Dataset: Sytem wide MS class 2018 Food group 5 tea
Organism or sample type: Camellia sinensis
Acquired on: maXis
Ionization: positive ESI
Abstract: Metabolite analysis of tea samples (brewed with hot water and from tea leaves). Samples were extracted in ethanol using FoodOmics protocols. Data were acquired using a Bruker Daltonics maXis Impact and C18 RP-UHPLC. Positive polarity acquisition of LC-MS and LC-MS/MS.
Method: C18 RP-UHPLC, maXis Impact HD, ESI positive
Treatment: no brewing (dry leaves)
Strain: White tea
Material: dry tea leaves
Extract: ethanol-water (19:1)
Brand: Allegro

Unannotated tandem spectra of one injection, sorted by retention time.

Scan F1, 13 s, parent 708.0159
MINOR at m/z 185.0414 263.0618 362.0972 705.1796.
INTERMEDIATE at m/z 203.0494 245.0489 281.0694 366.1064 367.1073 425.1086.
DOMINANT at m/z 365.1039.

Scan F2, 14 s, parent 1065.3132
INTERMEDIATE at m/z 382.0822 383.0799.
DOMINANT at m/z 381.0791.

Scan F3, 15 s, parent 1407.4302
INTERMEDIATE at m/z 382.0825 383.0795.
DOMINANT at m/z 381.0793.

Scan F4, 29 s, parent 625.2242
MINOR at m/z 393.9711 455.9882 475.9926 477.9900.
INTERMEDIATE at m/z 540.0063 558.0176 623.0314.
DOMINANT at m/z 622.0287.

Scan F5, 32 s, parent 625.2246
MINOR at m/z 393.9703 475.9929 477.9890.
INTERMEDIATE at m/z 540.0056 558.0160 623.0323.
DOMINANT at m/z 622.0287.

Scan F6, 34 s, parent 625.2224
MINOR at m/z 477.9884 558.0169.
INTERMEDIATE at m/z 540.0058 623.0322.
DOMINANT at m/z 622.0289.

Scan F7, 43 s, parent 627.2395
INTERMEDIATE at m/z 139.0364 158.0800 163.0394 175.1058 181.0475 205.0505 235.0551 247.0585 265.0714 283.0792 301.0923 542.0076 622.0231 625.0364.
DOMINANT at m/z 624.0340.

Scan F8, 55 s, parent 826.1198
MINOR at m/z 206.0971.
INTERMEDIATE at m/z 188.0700 189.0736 205.0965 623.0297.
DOMINANT at m/z 622.0282.

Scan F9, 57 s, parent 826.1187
MINOR at m/z 540.0005.
INTERMEDIATE at m/z 189.0708 205.0968 623.0294.
DOMINANT at m/z 188.0699 622.0277.

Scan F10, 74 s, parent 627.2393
MINOR at m/z 477.9897.
INTERMEDIATE at m/z 123.0440 139.0387 175.1084 181.0497 205.0447 265.0673 283.0832 301.0950 542.0074 622.0341 623.0327 625.0379.
DOMINANT at m/z 624.0310.

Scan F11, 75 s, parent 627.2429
MINOR at m/z 139.0356 247.0678 477.9925.
INTERMEDIATE at m/z 181.0467 205.0491 283.0810 301.0893 542.0106 623.0308 625.0391.
DOMINANT at m/z 624.0354.

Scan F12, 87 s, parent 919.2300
INTERMEDIATE at m/z 140.0421 151.0385 169.0494 181.0491 289.0705 308.0841.
DOMINANT at m/z 139.0384 307.0808.

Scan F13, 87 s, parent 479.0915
MINOR at m/z 181.0497 198.9921 206.9989 239.0228 289.0665 349.0188 364.0454.
INTERMEDIATE at m/z 140.0429 163.0394 225.0039 243.0174 261.0276 337.0237 345.0289 381.0497 393.0480.
DOMINANT at m/z 139.0386 363.0378.

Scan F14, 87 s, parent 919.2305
MINOR at m/z 163.0385.
INTERMEDIATE at m/z 140.0415 151.0389 169.0487 181.0491 289.0700 308.0843.
DOMINANT at m/z 139.0385 307.0813.

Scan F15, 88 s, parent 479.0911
MINOR at m/z 197.0119 206.9973 213.0056 239.0224 257.0327 289.0746 319.0117 337.0234 349.0245 364.0391 393.0463.
INTERMEDIATE at m/z 140.0438 163.0387 225.0066 243.0190 261.0275 335.0598 345.0287 363.0380 381.0517.
DOMINANT at m/z 139.0385.

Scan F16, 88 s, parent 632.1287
MINOR at m/z 169.0478 243.0171 251.0367 260.0425 347.0739 364.0410 375.0390.
INTERMEDIATE at m/z 140.0425 151.0396 163.0383 181.0486 261.0280 289.0707 308.0834 326.0543 330.0653 335.0590 344.0626 345.0299 363.0393 381.0504 393.0511 513.0724 531.0804.
DOMINANT at m/z 139.0387 307.0807 329.0633.

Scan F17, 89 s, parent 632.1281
MINOR at m/z 163.0403 182.0508 223.0596 225.0067 243.0199 251.0404 308.0855 347.0752 531.0768.
INTERMEDIATE at m/z 140.0413 151.0401 169.0489 181.0495 289.0703 326.0545 330.0673 335.0613 344.0672 345.0294 363.0364 381.0530 393.0485 513.0688.
DOMINANT at m/z 139.0385 307.0807 329.0643.

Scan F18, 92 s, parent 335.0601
INTERMEDIATE at m/z 119.0509 139.0388 163.0394.
DOMINANT at m/z 147.0435.

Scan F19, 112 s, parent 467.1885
MINOR at m/z 167.0388.
INTERMEDIATE at m/z 153.0165 259.0580 287.0571.
DOMINANT at m/z 467.1898.

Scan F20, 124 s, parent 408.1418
MINOR at m/z 122.0415 135.0315 138.0653 149.0835 195.0564 201.0696 214.0588 233.0726 242.0796 251.0433 255.0407.
INTERMEDIATE at m/z 144.0372 153.0420 166.0447 175.0497 194.0786 195.0865 196.0497 204.0625 210.0772 223.0665 235.0800 269.0547 273.0511 287.0656 320.1070.
DOMINANT at m/z 217.0695 232.0718 241.0768.

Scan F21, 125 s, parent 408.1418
MINOR at m/z 135.0305 138.0648 201.0712 214.0605 218.0722 242.0780 251.0450 255.0394.
INTERMEDIATE at m/z 144.0364 149.0819 153.0413 166.0446 175.0497 194.0797 195.0595 195.0861 196.0488 204.0620 210.0770 223.0661 235.0791 269.0551 273.0500 287.0654 320.1066.
DOMINANT at m/z 217.0691 232.0716 241.0766.

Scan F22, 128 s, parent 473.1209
MINOR at m/z 194.0768 283.0621 287.0686.
INTERMEDIATE at m/z 102.9688 163.0359 195.0877 279.0419 295.0365 298.0527 316.0691 323.0754.
DOMINANT at m/z 84.9603 297.0500 315.0602.

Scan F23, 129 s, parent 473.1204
MINOR at m/z 102.9700 269.0548 283.0600 287.0634.
INTERMEDIATE at m/z 163.0397 195.0869 241.0737 279.0401 298.0520 316.0637.
DOMINANT at m/z 84.9598 297.0481 315.0612.

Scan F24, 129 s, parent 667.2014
INTERMEDIATE at m/z 84.9590 195.0883 279.0400 298.0527 316.0624 473.1203.
DOMINANT at m/z 297.0503 315.0612.

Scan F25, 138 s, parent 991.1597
MINOR at m/z 504.0720.
INTERMEDIATE at m/z 153.0178 338.0577 369.1153.
DOMINANT at m/z 337.0555 507.0754 508.0824.

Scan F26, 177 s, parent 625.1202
MINOR at m/z 475.9929 477.9893 558.0181.
INTERMEDIATE at m/z 540.0058 623.0319.
DOMINANT at m/z 622.0289.

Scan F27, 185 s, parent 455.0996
MINOR at m/z 153.0146 165.0569 177.0573 178.0188 179.0035 179.0353 183.0261 191.0307 205.0511 209.0111 243.0661 245.0727 257.0365 263.0595 273.0727 317.0309 329.0287.
INTERMEDIATE at m/z 123.0433 140.0399 147.0430 163.0382 165.0177 181.0499 197.0116 221.0413 227.0239 233.0457 245.0437 272.0623 333.0600 347.0453 365.0523 401.0894.
DOMINANT at m/z 139.0384.

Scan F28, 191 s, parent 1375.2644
INTERMEDIATE at m/z 140.0418 151.0385 153.0178 290.0734 307.0810 460.0956.
DOMINANT at m/z 139.0384 289.0703 459.0924.

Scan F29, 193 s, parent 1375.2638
INTERMEDIATE at m/z 140.0421 151.0385 153.0181 290.0737 307.0811 460.0960.
DOMINANT at m/z 139.0385 289.0703 459.0925.

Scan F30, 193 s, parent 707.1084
MINOR at m/z 161.0610 213.0073 307.0805 317.0347 364.0417 371.0112 378.0193 407.0363 479.0268 498.0430.
INTERMEDIATE at m/z 140.0419 151.0386 153.0186 163.0356 179.0699 205.0502 226.9845 290.0728 327.0146 345.0254 347.0051 359.0088 363.0396 377.0229 381.0486 383.0295 389.0161 497.0471 515.0481 533.0635 547.0389 667.0699 685.0767 686.0764.
DOMINANT at m/z 139.0386 289.0702.

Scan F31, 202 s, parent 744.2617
MINOR at m/z 139.0389 163.0368 189.0560 217.0484 285.1295 287.0543 289.0692 327.0871.
INTERMEDIATE at m/z 153.0171 177.0548 205.0491 206.0545 251.1095 263.1087 400.1389 401.1391 570.1605 571.1625.
DOMINANT at m/z 250.1065 262.1065.

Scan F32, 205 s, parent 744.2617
MINOR at m/z 139.0393 189.0536 206.0519 238.1080 327.0862 355.0836.
INTERMEDIATE at m/z 177.0543 205.0493 217.0499 251.1101 263.1111 400.1388 401.1430 570.1618 571.1645.
DOMINANT at m/z 250.1071 262.1069.

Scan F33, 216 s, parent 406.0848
MINOR at m/z 359.0030.
INTERMEDIATE at m/z 98.9750 127.0448 140.9859 192.0460 201.0070 203.0270 219.0170 237.0265 257.0430 261.0335 304.0514 365.0712 377.0209 396.0244.
DOMINANT at m/z 303.0497 395.0281.

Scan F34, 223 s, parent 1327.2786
MINOR at m/z 292.0899.
INTERMEDIATE at m/z 124.0470 139.0386 151.0385 153.0178 274.0788 291.0856 444.1006.
DOMINANT at m/z 123.0437 273.0753 443.0973.

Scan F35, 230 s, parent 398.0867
MINOR at m/z 98.9770 158.9955 170.9984 220.0181.
INTERMEDIATE at m/z 201.0054 219.0169 237.0278 288.0597 343.0081 361.0229 379.0340.
DOMINANT at m/z 287.0544.

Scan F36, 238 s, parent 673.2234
MINOR at m/z 130.0492 161.0603 330.1036.
INTERMEDIATE at m/z 140.0409 153.0178 158.0811 163.0385 180.0742 191.0700 329.1027 347.1118 499.1256.
DOMINANT at m/z 139.0385 175.1070 179.0699.

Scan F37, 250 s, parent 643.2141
MINOR at m/z 129.1042 150.0630 154.0190 159.0828 163.0365 178.0580 189.0537 207.0999 215.1407 300.0963 641.3273.
INTERMEDIATE at m/z 124.0474 130.0482 139.0387 153.0173 158.0804 166.0582 176.1112 193.0872 195.0851 243.1342 299.0915 318.1050 469.1144 470.1162.
DOMINANT at m/z 123.0442 149.0597 165.0546 175.1068 177.0537 317.0999.

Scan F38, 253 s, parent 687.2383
MINOR at m/z 84.0433 123.0409 140.0452 153.0208 159.0901 301.0684 361.1263.
INTERMEDIATE at m/z 151.0393 158.0795 163.0384 175.1058 194.0878 205.0846 343.1169.
DOMINANT at m/z 139.0377 193.0860.

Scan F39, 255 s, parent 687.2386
MINOR at m/z 123.1130 139.1074 163.0377.
INTERMEDIATE at m/z 139.0384 151.0358 153.0216 175.1067 194.0894 307.2622 343.1186.
DOMINANT at m/z 193.0858.

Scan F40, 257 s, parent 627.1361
MINOR at m/z 148.0477 267.1608 479.9918 560.0098.
INTERMEDIATE at m/z 139.0396 147.0437 153.0145 285.1661 319.0432 542.0084 623.0353 625.0365.
DOMINANT at m/z 624.0332.
